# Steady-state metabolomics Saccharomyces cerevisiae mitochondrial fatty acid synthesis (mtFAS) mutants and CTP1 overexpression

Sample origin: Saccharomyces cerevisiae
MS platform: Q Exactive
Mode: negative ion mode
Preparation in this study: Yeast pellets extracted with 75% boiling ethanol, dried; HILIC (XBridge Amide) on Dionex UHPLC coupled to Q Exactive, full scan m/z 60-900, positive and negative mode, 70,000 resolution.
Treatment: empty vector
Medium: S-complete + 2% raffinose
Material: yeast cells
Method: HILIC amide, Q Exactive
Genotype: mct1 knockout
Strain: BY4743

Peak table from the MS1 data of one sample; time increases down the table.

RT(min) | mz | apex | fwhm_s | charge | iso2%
4.44 | 106.046 | 1.6e6 | 5 | - | -
4.44 | 129.034 | 1.4e6 | 4 | - | -
4.44 | 92.029 | 1.4e6 | 4 | - | -
4.47 | 82.041 | 4.9e6 | 6 | - | -
4.47 | 106.045 | 3.0e6 | 4 | - | -
4.47 | 106.037 | 2.1e6 | 1 | - | -
4.48 | 195.811 | 4.1e6 | 3 | - | -
4.48 | 134.899 | 3.1e6 | 1 | - | -
4.49 | 197.808 | 4.6e6 | 2 | - | -
4.49 | 199.805 | 2.9e6 | 2 | - | -
4.50 | 559.318 | 1.3e6 | 25 | - | -
4.51 | 108.021 | 3.9e6 | 8 | - | -
4.51 | 144.044 | 2.2e6 | 7 | - | -
4.51 | 130.046 | 3.3e6 | 7 | - | -
4.51 | 106.046 | 1.7e6 | 1 | - | -
4.51 | 119.049 | 1.6e6 | 4 | - | -
4.53 | 405.117 | 2.4e6 | 4 | - | -
4.54 | 108.040 | 2.8e6 | 1 | - | -
4.54 | 144.045 | 1.9e6 | 2 | - | -
4.54 | 226.093 | 1.6e6 | 7 | - | -
4.54 | 134.056 | 1.4e6 | 3 | - | -
4.54 | 195.068 | 2.5e6 | 3 | - | -
4.55 | 731.028 | 2.9e6 | 4 | - | -
4.55 | 134.899 | 2.5e6 | 4 | - | -
4.55 | 279.111 | 1.8e6 | 2 | - | -
4.55 | 92.928 | 3.8e6 | 4 | - | -
4.55 | 110.899 | 1.9e6 | 3 | - | -
4.56 | 107.038 | 4.2e6 | 1 | - | -
4.56 | 82.030 | 4.1e6 | 1 | - | -
4.57 | 281.089 | 4.2e6 | 2 | - | -
4.57 | 267.109 | 3.9e6 | 1 | - | -
4.57 | 94.925 | 2.8e6 | 4 | - | -
4.57 | 405.117 | 2.5e6 | 1 | - | -
4.57 | 108.902 | 2.3e6 | 2 | - | -
4.57 | 733.026 | 1.7e6 | 3 | - | -
4.57 | 217.084 | 1.5e6 | 5 | - | -
4.57 | 172.843 | 1.5e6 | 11 | - | -
4.57 | 221.067 | 1.3e6 | 1 | - | -
4.58 | 135.895 | 7.5e6 | 2 | - | -
4.58 | 140.002 | 2.1e6 | 2 | - | -
4.62 | 82.041 | 5.1e6 | 6 | - | -
4.62 | 82.030 | 3.8e6 | 3 | - | -
4.62 | 131.045 | 2.9e6 | 4 | - | -
4.62 | 153.869 | 5.1e6 | 3 | - | -
4.62 | 155.866 | 3.2e6 | 2 | - | -
4.62 | 602.219 | 1.4e6 | 15 | - | -
4.63 | 135.895 | 9.3e6 | 1 | - | -
4.63 | 132.901 | 5.1e6 | 2 | - | -
4.63 | 197.072 | 3.5e6 | 2 | - | -
4.63 | 137.892 | 3.0e6 | 2 | - | -
4.63 | 124.992 | 2.9e6 | 1 | - | -
4.63 | 132.868 | 2.4e6 | 2 | - | -
4.63 | 307.013 | 2.3e6 | 2 | - | -
4.63 | 252.082 | 2.1e6 | 2 | - | -
4.63 | 287.140 | 1.5e6 | 4 | - | -
4.63 | 188.035 | 1.5e6 | 9 | - | -
4.63 | 320.081 | 1.4e6 | 5 | - | -
4.63 | 132.061 | 2.4e6 | 11 | - | -
4.65 | 91.034 | 1.5e6 | 11 | - | -
4.65 | 82.041 | 4.1e6 | 2 | - | -
4.69 | 101.025 | 1.7e6 | 13 | - | -
4.69 | 85.030 | 2.1e6 | 14 | - | -
4.70 | 108.021 | 4.6e6 | 5 | - | -
4.70 | 131.041 | 3.4e6 | 2 | - | -
4.70 | 82.030 | 4.8e6 | 2 | - | -
4.71 | 134.047 | 5.8e6 | 2 | - | -
4.71 | 132.901 | 5.7e6 | 2 | - | -
4.71 | 190.037 | 2.5e6 | 1 | - | -
4.71 | 135.971 | 2.2e6 | 2 | - | -
4.71 | 243.171 | 1.6e6 | 6 | - | -
4.71 | 137.987 | 1.4e6 | 2 | - | -
4.73 | 82.030 | 4.5e6 | 2 | - | -
4.74 | 106.045 | 5.0e6 | 1 | - | -
4.74 | 97.005 | 2.6e6 | 1 | - | -
4.75 | 82.041 | 5.1e6 | 6 | - | -
4.75 | 81.046 | 2.8e6 | 13 | - | -
4.75 | 192.041 | 2.3e6 | 4 | - | -
4.75 | 141.021 | 2.0e6 | 1 | - | -
4.75 | 213.017 | 1.9e6 | 2 | - | -
4.75 | 145.016 | 1.4e6 | 11 | - | -
4.75 | 193.037 | 3.2e6 | 4 | - | -
4.76 | 267.109 | 5.0e6 | 2 | 1 | -
4.76 | 82.030 | 3.5e6 | 1 | - | -
4.77 | 108.021 | 5.2e6 | 7 | - | -
4.77 | 106.045 | 4.5e6 | 2 | - | -
4.77 | 121.028 | 3.8e6 | 3 | - | -
4.77 | 141.021 | 3.6e6 | 3 | - | -
4.77 | 144.044 | 2.8e6 | 3 | - | -
4.77 | 118.005 | 2.7e6 | 3 | - | -
4.77 | 145.016 | 2.6e6 | 2 | - | -
4.77 | 124.015 | 2.2e6 | 2 | - | -
4.77 | 130.029 | 1.9e6 | 1 | - | -
4.77 | 133.016 | 1.7e6 | 3 | - | -
4.77 | 119.049 | 1.7e6 | 7 | - | -
4.77 | 103.018 | 1.6e6 | 1 | - | -
4.77 | 167.037 | 1.5e6 | 3 | - | -
4.77 | 90.013 | 1.3e6 | 3 | - | -
4.78 | 82.041 | 4.7e6 | 2 | - | -
4.78 | 207.088 | 2.0e6 | 2 | - | -
4.79 | 135.895 | 8.9e6 | 2 | - | -
